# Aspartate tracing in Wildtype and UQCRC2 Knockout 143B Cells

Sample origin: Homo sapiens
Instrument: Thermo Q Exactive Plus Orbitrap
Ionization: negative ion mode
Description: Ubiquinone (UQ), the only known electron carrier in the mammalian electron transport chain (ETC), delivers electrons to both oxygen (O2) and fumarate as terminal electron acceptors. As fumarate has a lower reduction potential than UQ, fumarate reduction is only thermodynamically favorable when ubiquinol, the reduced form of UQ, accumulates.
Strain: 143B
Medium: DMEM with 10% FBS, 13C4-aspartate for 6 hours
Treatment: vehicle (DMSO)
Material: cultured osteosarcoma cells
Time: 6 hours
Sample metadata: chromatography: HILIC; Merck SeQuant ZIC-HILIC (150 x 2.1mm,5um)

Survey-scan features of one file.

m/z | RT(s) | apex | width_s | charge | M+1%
396.005 | 514 | 2.4e5 | 7 | 1 | 21
188.055 | 516 | 2.5e7 | 14 | 1 | 8
231.062 | 516 | 1.2e6 | 13 | 1 | 10
144.065 | 516 | 1.2e6 | 13 | - | -
170.045 | 516 | 1.0e6 | 14 | 1 | 9
191.065 | 516 | 5.2e5 | 16 | - | -
106.040 | 517 | 1.3e6 | 6 | - | -
341.108 | 517 | 4.2e5 | 14 | 1 | 15
431.091 | 519 | 5.1e6 | 9 | 1 | 14
143.106 | 519 | 1.2e6 | 7 | - | -
116.070 | 519 | 4.3e5 | 20 | - | -
261.072 | 519 | 7.1e5 | 13 | 1 | 11
614.157 | 522 | 2.0e5 | 7 | 1 | 31
78.958 | 523 | 3.1e6 | 6 | - | -
129.091 | 523 | 1.6e6 | 10 | - | -
122.984 | 523 | 2.8e5 | 6 | - | -
96.968 | 524 | 5.3e6 | 6 | - | -
102.055 | 524 | 7.5e5 | 14 | - | -
272.088 | 526 | 1.7e6 | 14 | 1 | 13
123.901 | 526 | 3.0e5 | 47 | - | -
254.078 | 526 | 2.8e5 | 16 | 1 | 15
134.046 | 526 | 2.6e5 | 18 | - | -
152.533 | 526 | 2.3e5 | 13 | - | -
245.062 | 526 | 2.0e5 | 14 | - | -
309.086 | 526 | 9.4e5 | 14 | 1 | 8
288.066 | 526 | 4.9e5 | 14 | - | -
306.076 | 527 | 4.9e7 | 14 | 1 | 11
78.958 | 527 | 6.4e6 | 4 | - | -
121.028 | 527 | 8.9e5 | 4 | - | -
95.960 | 527 | 4.8e5 | 7 | - | -
489.142 | 527 | 3.0e5 | 11 | - | -
102.055 | 529 | 5.3e6 | 6 | - | -
88.039 | 529 | 6.0e5 | 7 | - | -
74.023 | 529 | 4.0e5 | 7 | - | -
280.035 | 529 | 4.5e5 | 10 | - | -
244.059 | 530 | 2.8e6 | 13 | - | -
122.984 | 530 | 8.8e5 | 6 | - | -
106.040 | 530 | 8.7e5 | 9 | - | -
228.064 | 530 | 4.7e5 | 13 | - | -
96.968 | 532 | 8.6e6 | 11 | - | -
78.958 | 532 | 6.9e6 | 9 | - | -
182.058 | 532 | 6.8e6 | 14 | 1 | 5
168.042 | 532 | 4.0e6 | 13 | 1 | 5
93.033 | 532 | 3.6e6 | 30 | - | -
129.091 | 532 | 1.9e6 | 4 | - | -
214.048 | 532 | 1.0e6 | 16 | 1 | 6
94.979 | 532 | 9.5e5 | 6 | - | -
123.044 | 532 | 8.9e5 | 6 | - | -
116.070 | 532 | 4.8e5 | 110 | - | -
152.010 | 532 | 4.6e5 | 14 | - | -
101.059 | 532 | 3.5e5 | 328 | - | -
107.035 | 532 | 2.1e5 | 10 | - | -
130.050 | 533 | 2.5e6 | 7 | - | -
218.035 | 533 | 1.1e6 | 13 | 1 | 7
104.034 | 533 | 9.3e5 | 14 | 1 | 5
130.086 | 533 | 8.0e5 | 81 | - | -
89.023 | 533 | 4.3e5 | 23 | - | -
329.111 | 533 | 5.8e5 | 12 | - | -
74.023 | 534 | 5.5e5 | 6 | - | -
105.065 | 534 | 2.7e5 | 14 | 1 | 14
121.028 | 536 | 9.5e5 | 4 | - | -
131.044 | 536 | 4.8e5 | 16 | - | -
147.042 | 536 | 3.6e5 | 13 | - | -
177.050 | 536 | 2.4e5 | 9 | - | -
146.045 | 537 | 7.8e7 | 14 | 1 | 6
174.040 | 537 | 3.9e7 | 14 | 1 | 7
128.034 | 537 | 1.6e7 | 16 | 1 | 6
102.055 | 537 | 9.2e6 | 11 | 1 | 5
178.053 | 537 | 3.5e6 | 14 | 1 | 3
130.050 | 537 | 2.9e6 | 7 | 1 | 7
149.055 | 537 | 2.2e6 | 14 | - | -
123.044 | 537 | 9.1e5 | 11 | - | -
112.039 | 537 | 3.2e5 | 14 | - | -
133.060 | 537 | 2.6e5 | 14 | - | -
91.049 | 537 | 2.4e5 | 6 | - | -
129.091 | 539 | 1.7e6 | 9 | - | -
114.018 | 539 | 9.8e5 | 19 | - | -
74.023 | 539 | 5.5e5 | 6 | - | -
156.029 | 539 | 5.2e5 | 14 | - | -
143.070 | 539 | 3.5e5 | 60 | - | -
94.979 | 540 | 9.9e5 | 9 | - | -
132.055 | 540 | 2.8e5 | 6 | - | -
315.081 | 540 | 3.5e5 | 9 | 1 | 14
88.039 | 541 | 2.5e6 | 11 | - | -
115.002 | 541 | 7.1e5 | 10 | 1 | 6
131.081 | 541 | 5.7e5 | 10 | 1 | 6
146.052 | 541 | 3.7e5 | 11 | - | -
135.039 | 541 | 3.4e5 | 6 | - | -
174.087 | 541 | 3.2e5 | 14 | - | -
119.016 | 544 | 2.7e5 | 14 | - | -
301.065 | 544 | 2.7e5 | 6 | 1 | 9
132.029 | 546 | 2.3e7 | 14 | 1 | 5
129.091 | 546 | 1.8e6 | 10 | - | -
91.049 | 546 | 9.8e5 | 16 | - | -
135.039 | 546 | 5.2e5 | 9 | - | -
136.042 | 547 | 8.2e6 | 14 | - | -
426.022 | 547 | 6.7e5 | 15 | 1 | 12
287.049 | 549 | 2.5e5 | 9 | 1 | 13
171.005 | 550 | 6.3e5 | 12 | 1 | 15
106.040 | 551 | 4.1e5 | 6 | - | -
613.139 | 553 | 4.9e5 | 16 | 1 | 25
210.028 | 554 | 9.6e5 | 13 | 1 | 5
129.018 | 554 | 2.7e5 | 6 | - | -
606.074 | 556 | 1.4e7 | 13 | 1 | 22
609.084 | 556 | 1.4e6 | 13 | 1 | 18
302.533 | 556 | 3.0e5 | 16 | - | -
78.958 | 557 | 2.1e6 | 9 | - | -
76.969 | 557 | 4.5e5 | 12 | - | -
117.018 | 560 | 4.5e5 | 10 | - | -
106.040 | 562 | 7.9e5 | 6 | - | -
96.968 | 563 | 2.5e6 | 19 | - | -
168.990 | 563 | 1.8e6 | 15 | 1 | 4
338.988 | 563 | 1.4e6 | 10 | 1 | 8
398.955 | 563 | 3.9e5 | 9 | 1 | 9
268.916 | 563 | 2.5e5 | 12 | - | -
476.074 | 563 | 4.3e5 | 14 | - | -
147.029 | 565 | 1.6e6 | 16 | 1 | 7
166.053 | 565 | 5.9e5 | 7 | - | -
129.018 | 565 | 5.3e5 | 15 | 1 | 6
246.968 | 565 | 4.0e5 | 14 | - | -
324.945 | 565 | 2.0e5 | 14 | 1 | 11
258.038 | 565 | 2.0e5 | 13 | 1 | 7
106.040 | 567 | 5.4e5 | 6 | - | -
93.033 | 569 | 3.7e6 | 6 | - | -
101.023 | 569 | 4.0e5 | 20 | - | -
275.125 | 569 | 4.0e5 | 13 | - | -
121.039 | 569 | 3.3e5 | 96 | 1 | 8
253.050 | 569 | 2.1e5 | 16 | - | -
89.023 | 570 | 4.0e5 | 12 | - | -
94.979 | 572 | 1.4e6 | 46 | - | -
76.969 | 572 | 5.0e5 | 12 | - | -
116.927 | 572 | 3.6e5 | 19 | - | -
194.905 | 573 | 3.1e5 | 16 | - | -
78.958 | 576 | 1.4e6 | 4 | - | -
145.013 | 576 | 9.7e5 | 13 | 1 | 7
101.023 | 576 | 7.4e5 | 7 | - | -
173.008 | 576 | 6.6e5 | 13 | 1 | 7
111.007 | 576 | 2.4e5 | 13 | - | -
189.003 | 576 | 2.0e5 | 19 | - | -
229.011 | 578 | 1.2e6 | 9 | 1 | 6
326.988 | 579 | 2.6e5 | 8 | 1 | 6
143.070 | 581 | 3.8e5 | 9 | - | -
94.036 | 581 | 2.9e5 | 208 | - | -
78.958 | 582 | 1.3e7 | 6 | - | -
216.928 | 582 | 3.7e5 | 76 | - | -
412.869 | 582 | 4.4e5 | 29 | - | -
334.879 | 583 | 7.8e5 | 38 | 1 | 5
106.040 | 583 | 5.6e5 | 17 | - | -
314.905 | 583 | 3.7e5 | 32 | - | -
91.021 | 583 | 3.0e5 | 39 | - | -
96.968 | 585 | 2.5e7 | 7 | - | -
143.106 | 585 | 1.5e6 | 51 | - | -
123.044 | 585 | 1.0e6 | 43 | - | -
93.033 | 586 | 3.8e6 | 10 | - | -
129.091 | 586 | 2.0e6 | 44 | - | -
76.969 | 586 | 4.1e5 | 32 | - | -
87.044 | 586 | 2.1e5 | 215 | - | -
259.022 | 587 | 4.6e5 | 23 | - | -
78.958 | 588 | 1.8e7 | 9 | - | -
194.946 | 588 | 1.1e7 | 16 | - | -
176.935 | 588 | 1.0e7 | 16 | - | -
414.845 | 588 | 3.8e6 | 14 | 1 | 5
512.822 | 588 | 1.5e6 | 17 | 1 | 5
292.923 | 588 | 1.5e6 | 20 | - | -
221.059 | 588 | 1.2e6 | 16 | 1 | 8
158.924 | 588 | 1.2e6 | 16 | - | -
115.002 | 588 | 7.2e5 | 4 | - | -
390.900 | 588 | 4.1e5 | 16 | - | -
610.799 | 588 | 2.9e5 | 16 | - | -
98.972 | 588 | 2.3e5 | 14 | - | -
96.965 | 588 | 2.0e5 | 6 | - | -
316.868 | 588 | 2.4e5 | 15 | 1 | 7
168.990 | 589 | 1.4e6 | 22 | 1 | 4
137.026 | 589 | 1.4e6 | 6 | - | -
333.059 | 589 | 3.9e5 | 20 | 1 | 11
123.044 | 591 | 8.9e5 | 6 | - | -
89.023 | 591 | 5.3e5 | 19 | - | -
134.016 | 592 | 9.8e5 | 6 | - | -
136.023 | 592 | 2.8e5 | 4 | - | -
78.958 | 594 | 1.4e7 | 9 | - | -
119.016 | 595 | 4.3e5 | 9 | - | -
71.012 | 598 | 3.9e5 | 19 | - | -
133.008 | 598 | 2.0e5 | 10 | - | -
129.091 | 599 | 2.0e6 | 6 | - | -
130.086 | 599 | 8.3e5 | 83 | - | -
133.013 | 601 | 3.1e7 | 19 | 1 | 5
115.002 | 601 | 4.3e6 | 17 | 1 | 6
137.026 | 601 | 4.0e6 | 16 | - | -
89.023 | 601 | 7.4e5 | 25 | - | -
136.023 | 601 | 3.8e5 | 9 | - | -
98.023 | 601 | 2.5e5 | 152 | - | -
275.021 | 601 | 3.0e5 | 13 | 1 | 10
93.033 | 602 | 3.8e6 | 15 | - | -
505.988 | 602 | 2.7e6 | 21 | - | -
129.054 | 602 | 3.4e5 | 153 | - | -
107.035 | 602 | 2.7e5 | 7 | - | -
141.091 | 602 | 2.6e5 | 131 | - | -
78.958 | 605 | 5.9e6 | 20 | - | -
506.991 | 605 | 3.5e5 | 20 | - | -
289.033 | 605 | 2.2e5 | 16 | 1 | 9
189.003 | 605 | 2.0e5 | 16 | - | -
527.957 | 605 | 3.6e5 | 23 | 1 | 25
115.039 | 607 | 2.7e5 | 229 | - | -
170.996 | 607 | 2.1e5 | 76 | - | -
179.055 | 608 | 2.7e6 | 20 | 1 | 6
325.184 | 608 | 5.0e5 | 49 | 1 | 20
161.044 | 608 | 4.1e5 | 23 | - | -
101.023 | 608 | 2.5e5 | 16 | - | -
311.168 | 608 | 4.0e5 | 33 | 1 | 19
297.152 | 608 | 2.0e5 | 27 | - | -
184.001 | 610 | 1.1e6 | 17 | 1 | 4
106.040 | 610 | 8.7e5 | 15 | - | -
236.902 | 610 | 7.5e5 | 23 | - | -
254.913 | 610 | 7.1e5 | 25 | - | -
109.039 | 610 | 2.3e5 | 16 | - | -
402.994 | 612 | 4.2e5 | 16 | 1 | 11
565.047 | 614 | 9.2e6 | 15 | 1 | 18
93.033 | 614 | 3.6e6 | 10 | - | -
196.894 | 614 | 9.9e5 | 76 | - | -
568.057 | 614 | 9.7e5 | 16 | 1 | 15
178.883 | 614 | 5.0e5 | 74 | - | -
174.946 | 614 | 4.0e5 | 67 | - | -
121.039 | 615 | 3.2e5 | 87 | - | -
189.051 | 618 | 4.8e5 | 17 | 1 | 5
93.033 | 621 | 3.3e6 | 6 | - | -
184.985 | 626 | 3.7e5 | 29 | - | -
425.080 | 626 | 2.8e5 | 16 | 1 | 16
259.022 | 626 | 5.2e5 | 16 | 1 | 8
93.033 | 630 | 3.5e6 | 10 | - | -
303.083 | 630 | 1.9e6 | 13 | 1 | 13
285.072 | 630 | 1.3e6 | 13 | 1 | 13
166.053 | 630 | 5.1e5 | 20 | - | -
132.029 | 630 | 5.1e5 | 16 | - | -
401.060 | 630 | 4.2e5 | 15 | 1 | 14
175.035 | 631 | 4.1e5 | 15 | - | -
116.927 | 634 | 6.0e5 | 19 | - | -
275.088 | 634 | 4.3e5 | 13 | 1 | 12
76.969 | 634 | 3.8e5 | 6 | - | -
241.011 | 634 | 3.0e5 | 15 | - | -
145.061 | 639 | 2.3e5 | 6 | - | -
93.033 | 640 | 3.4e6 | 6 | - | -
116.927 | 642 | 7.8e5 | 4 | - | -
76.969 | 642 | 3.7e5 | 6 | - | -
78.958 | 643 | 1.7e6 | 10 | - | -
149.008 | 644 | 2.5e5 | 17 | - | -
93.033 | 646 | 3.2e6 | 6 | - | -
106.040 | 647 | 6.3e5 | 10 | 1 | 5
76.969 | 650 | 3.6e5 | 6 | - | -
123.901 | 650 | 2.9e5 | 34 | - | -
133.013 | 652 | 5.5e5 | 25 | - | -
305.068 | 653 | 3.2e5 | 13 | 2 | 21
667.064 | 653 | 2.6e5 | 15 | 1 | 47
611.144 | 653 | 2.5e6 | 13 | 1 | 25
93.033 | 655 | 3.4e6 | 6 | - | -
123.901 | 655 | 2.9e5 | 28 | - | -
106.040 | 658 | 8.3e5 | 6 | - | -
107.035 | 658 | 3.2e5 | 6 | - | -
109.039 | 658 | 2.8e5 | 12 | - | -
96.959 | 658 | 2.6e5 | 7 | - | -
275.088 | 658 | 2.3e5 | 12 | 1 | 10
98.023 | 659 | 2.1e5 | 80 | - | -
166.053 | 660 | 5.8e5 | 25 | - | -
78.958 | 663 | 1.3e6 | 6 | - | -
261.072 | 664 | 3.3e5 | 14 | 1 | 12
166.053 | 665 | 6.0e5 | 7 | - | -
229.046 | 665 | 4.1e5 | 13 | 1 | 11
274.872 | 665 | 2.3e5 | 51 | - | -
101.023 | 665 | 2.3e5 | 73 | - | -
247.057 | 666 | 5.9e5 | 13 | 1 | 9
482.961 | 668 | 6.4e5 | 19 | 1 | 13
76.969 | 671 | 4.0e5 | 20 | - | -
129.018 | 671 | 2.9e5 | 7 | - | -
107.035 | 672 | 1.9e5 | 15 | - | -
106.040 | 674 | 6.8e5 | 13 | - | -
166.053 | 674 | 5.9e5 | 12 | - | -
111.007 | 675 | 8.1e5 | 9 | - | -
96.959 | 678 | 2.0e6 | 19 | - | -
338.988 | 678 | 1.1e6 | 29 | - | -
173.008 | 681 | 9.8e5 | 17 | 1 | 8
129.018 | 681 | 8.1e5 | 13 | 1 | 9
85.028 | 681 | 4.1e5 | 13 | - | -
191.019 | 682 | 6.5e6 | 38 | 1 | 7
195.032 | 682 | 6.9e5 | 38 | - | -
129.054 | 682 | 3.1e5 | 35 | - | -
121.039 | 682 | 2.9e5 | 22 | - | -
78.958 | 684 | 9.3e5 | 25 | - | -
175.024 | 687 | 2.9e5 | 17 | 1 | 9
93.033 | 688 | 3.4e6 | 12 | - | -
166.053 | 690 | 6.5e5 | 7 | - | -
134.893 | 693 | 5.1e5 | 47 | - | -
89.023 | 693 | 3.4e5 | 19 | - | -
117.927 | 694 | 2.9e5 | 39 | - | -
123.901 | 694 | 2.1e5 | 17 | - | -
76.969 | 698 | 4.0e5 | 16 | - | -
134.893 | 701 | 5.8e5 | 12 | - | -
117.018 | 707 | 8.8e5 | 16 | 1 | 5
134.893 | 709 | 5.3e5 | 13 | - | -
76.969 | 712 | 3.7e5 | 7 | - | -
93.033 | 714 | 3.2e6 | 10 | - | -
166.053 | 719 | 7.2e5 | 10 | - | -
116.070 | 720 | 2.9e5 | 15 | - | -
121.039 | 720 | 2.9e5 | 45 | - | -
93.033 | 723 | 3.2e6 | 10 | - | -
117.927 | 723 | 4.0e5 | 6 | - | -
115.039 | 728 | 2.0e5 | 6 | - | -
117.927 | 729 | 3.7e5 | 6 | - | -
166.053 | 730 | 6.9e5 | 9 | - | -
78.958 | 730 | 6.5e5 | 7 | - | -
129.054 | 730 | 2.9e5 | 54 | - | -
101.023 | 732 | 2.0e5 | 47 | - | -
115.039 | 736 | 2.4e5 | 49 | - | -
166.053 | 739 | 6.8e5 | 7 | - | -
117.927 | 739 | 3.9e5 | 15 | - | -
93.033 | 745 | 3.1e6 | 6 | - | -
134.893 | 745 | 5.8e5 | 15 | - | -
117.927 | 748 | 3.9e5 | 7 | - | -
238.870 | 751 | 2.6e5 | 73 | - | -
96.968 | 755 | 7.1e5 | 13 | - | -
134.893 | 755 | 6.1e5 | 19 | - | -
240.870 | 755 | 3.8e5 | 80 | - | -
237.871 | 755 | 2.5e5 | 42 | - | -
234.872 | 755 | 2.3e5 | 67 | - | -
78.958 | 757 | 5.7e5 | 7 | - | -
145.097 | 758 | 5.3e5 | 20 | - | -
166.053 | 760 | 7.3e5 | 6 | - | -
76.969 | 760 | 4.3e5 | 61 | - | -
93.033 | 761 | 3.1e6 | 6 | - | -
78.958 | 761 | 5.3e5 | 10 | - | -
106.040 | 763 | 1.2e6 | 7 | - | -
121.039 | 763 | 3.1e5 | 33 | 1 | 6
83.024 | 763 | 2.5e5 | 6 | - | -
132.055 | 763 | 2.3e5 | 9 | - | -
93.033 | 768 | 3.2e6 | 13 | - | -
302.051 | 768 | 2.5e6 | 13 | 1 | 12
240.051 | 768 | 7.8e5 | 13 | 1 | 10
111.007 | 768 | 2.1e5 | 48 | - | -
320.062 | 769 | 3.0e6 | 15 | 1 | 13
110.023 | 770 | 2.8e5 | 16 | - | -
342.044 | 770 | 2.6e5 | 16 | 1 | 15
419.987 | 770 | 7.4e5 | 11 | - | -
96.968 | 777 | 5.7e5 | 35 | - | -
78.958 | 777 | 4.8e5 | 13 | - | -
117.927 | 777 | 3.9e5 | 7 | - | -
89.023 | 779 | 3.4e5 | 131 | - | -
116.070 | 779 | 2.5e5 | 64 | - | -
129.054 | 781 | 2.8e5 | 19 | - | -
134.893 | 784 | 5.5e5 | 10 | - | -
78.958 | 784 | 4.9e5 | 14 | - | -
121.039 | 784 | 3.0e5 | 58 | - | -
131.081 | 784 | 2.5e5 | 12 | - | -
93.033 | 786 | 3.2e6 | 16 | - | -
106.040 | 786 | 7.8e5 | 6 | - | -
117.927 | 786 | 4.3e5 | 9 | - | -
153.066 | 786 | 3.5e5 | 38 | 1 | 9
107.035 | 786 | 2.8e5 | 6 | - | -
134.893 | 790 | 5.5e5 | 9 | - | -
141.091 | 790 | 2.2e5 | 118 | - | -
173.103 | 793 | 8.2e5 | 26 | 1 | 8
106.040 | 793 | 7.4e5 | 7 | - | -
131.081 | 794 | 3.0e5 | 16 | - | -
134.893 | 799 | 5.6e5 | 10 | - | -
129.054 | 800 | 2.6e5 | 6 | - | -
93.033 | 802 | 3.1e6 | 9 | - | -
106.040 | 803 | 6.8e5 | 17 | 1 | 6
107.035 | 803 | 2.6e5 | 22 | - | -
115.039 | 803 | 2.3e5 | 14 | - | -
166.053 | 805 | 7.6e5 | 23 | - | -
76.969 | 805 | 4.3e5 | 25 | - | -
96.968 | 808 | 4.7e5 | 20 | - | -
129.054 | 808 | 2.6e5 | 7 | - | -
166.053 | 809 | 8.0e5 | 9 | - | -
78.958 | 809 | 4.3e5 | 16 | - | -
94.036 | 809 | 2.4e5 | 90 | - | -
134.893 | 813 | 4.8e5 | 12 | - | -
93.033 | 818 | 3.2e6 | 6 | - | -
166.053 | 819 | 7.9e5 | 6 | - | -
116.070 | 819 | 2.3e5 | 13 | - | -
117.927 | 821 | 4.6e5 | 10 | - | -
115.039 | 821 | 2.2e5 | 16 | - | -
74.992 | 824 | 2.1e5 | 202 | - | -
134.893 | 826 | 5.0e5 | 10 | - | -
132.055 | 828 | 2.3e5 | 15 | - | -
106.040 | 832 | 6.6e5 | 9 | - | -
76.969 | 832 | 4.1e5 | 10 | - | -
94.036 | 832 | 2.3e5 | 111 | - | -
117.927 | 834 | 4.5e5 | 7 | - | -
116.070 | 835 | 2.2e5 | 15 | - | -
101.059 | 837 | 3.1e5 | 25 | - | -
134.893 | 838 | 4.7e5 | 12 | - | -
129.054 | 840 | 2.8e5 | 35 | - | -
93.033 | 841 | 3.1e6 | 22 | - | -
76.969 | 841 | 3.6e5 | 9 | - | -
166.053 | 842 | 8.3e5 | 19 | - | -
117.927 | 844 | 4.4e5 | 4 | - | -
115.039 | 844 | 2.3e5 | 39 | - | -
134.893 | 848 | 4.1e5 | 6 | - | -
106.040 | 850 | 8.7e5 | 26 | - | -
166.053 | 850 | 7.7e5 | 6 | - | -
141.091 | 851 | 2.2e5 | 39 | - | -
93.033 | 853 | 3.2e6 | 9 | - | -
